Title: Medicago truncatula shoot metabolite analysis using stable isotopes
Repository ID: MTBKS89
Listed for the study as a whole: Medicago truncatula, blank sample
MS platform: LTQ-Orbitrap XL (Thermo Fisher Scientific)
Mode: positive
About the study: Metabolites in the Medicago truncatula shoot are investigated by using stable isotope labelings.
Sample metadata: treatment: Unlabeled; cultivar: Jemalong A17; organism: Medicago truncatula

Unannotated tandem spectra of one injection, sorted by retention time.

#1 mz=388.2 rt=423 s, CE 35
DOMINANT (above 70% of base peak): 325.2
MAJOR (30-70%): 127.0	144.9	163.0	289.1	324.5
MINOR (10-30%): 208.2	226.3	288.5	307.1

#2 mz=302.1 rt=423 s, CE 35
DOMINANT (above 70% of base peak): 284.9
MINOR (10-30%): 123.0

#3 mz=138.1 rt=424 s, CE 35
DOMINANT (above 70% of base peak): 138.1
MINOR (10-30%): 94.2
TRACE (below 10%): 92.0	95.3	101.0	109.0	113.5	115.6	118.9	120.1

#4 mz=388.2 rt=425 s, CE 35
DOMINANT (above 70% of base peak): 324.9
MAJOR (30-70%): 289.1
MINOR (10-30%): 127.1	145.0	162.9	208.1	226.1	258.9	288.4
TRACE (below 10%): 342.4

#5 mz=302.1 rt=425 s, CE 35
DOMINANT (above 70% of base peak): 285.0
MINOR (10-30%): 123.1	284.3
TRACE (below 10%): 171.1

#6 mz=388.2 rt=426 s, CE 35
DOMINANT (above 70% of base peak): 324.8
MAJOR (30-70%): 145.0	163.0	208.1	289.0
MINOR (10-30%): 127.0	226.0	258.9	342.5	370.1

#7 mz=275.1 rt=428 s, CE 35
DOMINANT (above 70% of base peak): 138.1
MAJOR (30-70%): 152.1
TRACE (below 10%): 94.0	231.1

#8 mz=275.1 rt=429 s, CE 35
DOMINANT (above 70% of base peak): 138.1
MAJOR (30-70%): 152.0
MINOR (10-30%): 231.1
TRACE (below 10%): 94.0

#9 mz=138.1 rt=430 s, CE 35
DOMINANT (above 70% of base peak): 138.1
MINOR (10-30%): 92.1	94.1	119.0
TRACE (below 10%): 95.0	96.1	110.1	113.6	120.1	129.2

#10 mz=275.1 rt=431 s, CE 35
DOMINANT (above 70% of base peak): 138.0
MAJOR (30-70%): 152.1
TRACE (below 10%): 94.0	231.2

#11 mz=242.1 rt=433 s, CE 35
DOMINANT (above 70% of base peak): 206.9
MAJOR (30-70%): 224.0	225.0
MINOR (10-30%): 198.2
TRACE (below 10%): 180.2	189.0

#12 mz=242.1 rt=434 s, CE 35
DOMINANT (above 70% of base peak): 206.9	225.0
MAJOR (30-70%): 224.1
MINOR (10-30%): 180.1	198.3
TRACE (below 10%): 110.1	152.1	156.2	189.1

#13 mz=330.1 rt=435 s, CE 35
DOMINANT (above 70% of base peak): 295.0
MINOR (10-30%): 259.0	312.9
TRACE (below 10%): 198.2	240.9	277.2

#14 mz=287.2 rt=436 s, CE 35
DOMINANT (above 70% of base peak): 144.1

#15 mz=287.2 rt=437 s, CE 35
DOMINANT (above 70% of base peak): 144.1

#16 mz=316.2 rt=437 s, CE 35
DOMINANT (above 70% of base peak): 299.0
MAJOR (30-70%): 136.9	298.3
MINOR (10-30%): 154.1
TRACE (below 10%): 200.2	297.4

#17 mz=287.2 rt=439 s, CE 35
DOMINANT (above 70% of base peak): 144.1

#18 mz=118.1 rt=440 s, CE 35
DOMINANT (above 70% of base peak): 72.0

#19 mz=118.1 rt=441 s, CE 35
DOMINANT (above 70% of base peak): 72.0

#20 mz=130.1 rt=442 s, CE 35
DOMINANT (above 70% of base peak): 84.0
MINOR (10-30%): 112.0

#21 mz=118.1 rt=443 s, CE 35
DOMINANT (above 70% of base peak): 72.1

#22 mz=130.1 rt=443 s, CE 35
DOMINANT (above 70% of base peak): 84.0
MINOR (10-30%): 112.1

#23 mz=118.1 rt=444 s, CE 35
DOMINANT (above 70% of base peak): 72.0

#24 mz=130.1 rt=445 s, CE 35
DOMINANT (above 70% of base peak): 84.0
MINOR (10-30%): 112.0

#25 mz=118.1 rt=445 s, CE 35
DOMINANT (above 70% of base peak): 72.0

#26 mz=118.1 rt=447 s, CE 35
DOMINANT (above 70% of base peak): 71.9

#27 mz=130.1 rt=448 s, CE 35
DOMINANT (above 70% of base peak): 84.0
MINOR (10-30%): 112.0
TRACE (below 10%): 70.0

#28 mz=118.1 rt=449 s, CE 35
DOMINANT (above 70% of base peak): 72.0

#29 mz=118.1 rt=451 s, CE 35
DOMINANT (above 70% of base peak): 71.9

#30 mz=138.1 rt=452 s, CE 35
DOMINANT (above 70% of base peak): 138.1
MAJOR (30-70%): 110.0	120.0
MINOR (10-30%): 92.1	94.0	117.0	121.1	126.0
TRACE (below 10%): 95.2	106.0

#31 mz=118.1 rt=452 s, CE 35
DOMINANT (above 70% of base peak): 72.0

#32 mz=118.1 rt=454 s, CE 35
DOMINANT (above 70% of base peak): 72.0

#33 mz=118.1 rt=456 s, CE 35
DOMINANT (above 70% of base peak): 72.0

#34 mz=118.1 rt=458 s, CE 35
DOMINANT (above 70% of base peak): 72.0

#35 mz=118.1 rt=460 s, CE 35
DOMINANT (above 70% of base peak): 72.0

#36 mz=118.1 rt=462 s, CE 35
DOMINANT (above 70% of base peak): 72.0

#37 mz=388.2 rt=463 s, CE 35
DOMINANT (above 70% of base peak): 289.0	324.9	370.2
MAJOR (30-70%): 127.1	145.0	163.1	225.9	258.8	324.3	343.1

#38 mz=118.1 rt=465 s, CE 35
DOMINANT (above 70% of base peak): 72.0

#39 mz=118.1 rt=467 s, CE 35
DOMINANT (above 70% of base peak): 72.0

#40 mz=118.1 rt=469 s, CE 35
DOMINANT (above 70% of base peak): 72.0

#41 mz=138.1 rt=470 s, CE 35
DOMINANT (above 70% of base peak): 120.0	138.1
MAJOR (30-70%): 110.0	121.0
MINOR (10-30%): 92.1	94.0	96.0	117.0	125.9
TRACE (below 10%): 122.3

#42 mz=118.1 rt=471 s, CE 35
DOMINANT (above 70% of base peak): 72.0

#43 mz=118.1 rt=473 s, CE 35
DOMINANT (above 70% of base peak): 72.0

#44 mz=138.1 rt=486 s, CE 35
DOMINANT (above 70% of base peak): 120.0
MAJOR (30-70%): 117.1	121.1	126.0	138.0
MINOR (10-30%): 94.0	96.2	110.1
TRACE (below 10%): 92.0	95.0

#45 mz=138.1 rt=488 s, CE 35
DOMINANT (above 70% of base peak): 117.1	120.0	126.0	138.1
MAJOR (30-70%): 110.0	121.0
MINOR (10-30%): 94.1	96.1	109.2	128.8

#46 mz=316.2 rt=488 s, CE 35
DOMINANT (above 70% of base peak): 298.9
MAJOR (30-70%): 137.0
MINOR (10-30%): 158.1	297.8
TRACE (below 10%): 101.1

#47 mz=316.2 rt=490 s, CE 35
DOMINANT (above 70% of base peak): 299.0
MAJOR (30-70%): 137.1	298.2
MINOR (10-30%): 158.2
TRACE (below 10%): 136.5	270.0	271.1	297.5

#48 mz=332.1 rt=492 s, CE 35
DOMINANT (above 70% of base peak): 314.2
TRACE (below 10%): 152.1	170.2

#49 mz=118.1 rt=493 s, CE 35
DOMINANT (above 70% of base peak): 72.0

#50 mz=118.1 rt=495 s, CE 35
DOMINANT (above 70% of base peak): 72.0

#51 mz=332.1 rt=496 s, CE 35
DOMINANT (above 70% of base peak): 314.2
TRACE (below 10%): 152.1	170.1

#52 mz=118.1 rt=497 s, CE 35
DOMINANT (above 70% of base peak): 72.0

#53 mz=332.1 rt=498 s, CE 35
DOMINANT (above 70% of base peak): 314.2
TRACE (below 10%): 152.0	170.1

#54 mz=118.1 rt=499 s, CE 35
DOMINANT (above 70% of base peak): 72.0

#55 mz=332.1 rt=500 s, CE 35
DOMINANT (above 70% of base peak): 314.2
TRACE (below 10%): 152.2	170.1

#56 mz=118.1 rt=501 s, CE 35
DOMINANT (above 70% of base peak): 72.0

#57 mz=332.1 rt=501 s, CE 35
DOMINANT (above 70% of base peak): 314.2
TRACE (below 10%): 152.1	170.0

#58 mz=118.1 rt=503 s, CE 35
DOMINANT (above 70% of base peak): 72.0

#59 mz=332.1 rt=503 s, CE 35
DOMINANT (above 70% of base peak): 314.2
TRACE (below 10%): 152.1	170.1

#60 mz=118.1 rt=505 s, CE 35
DOMINANT (above 70% of base peak): 72.0
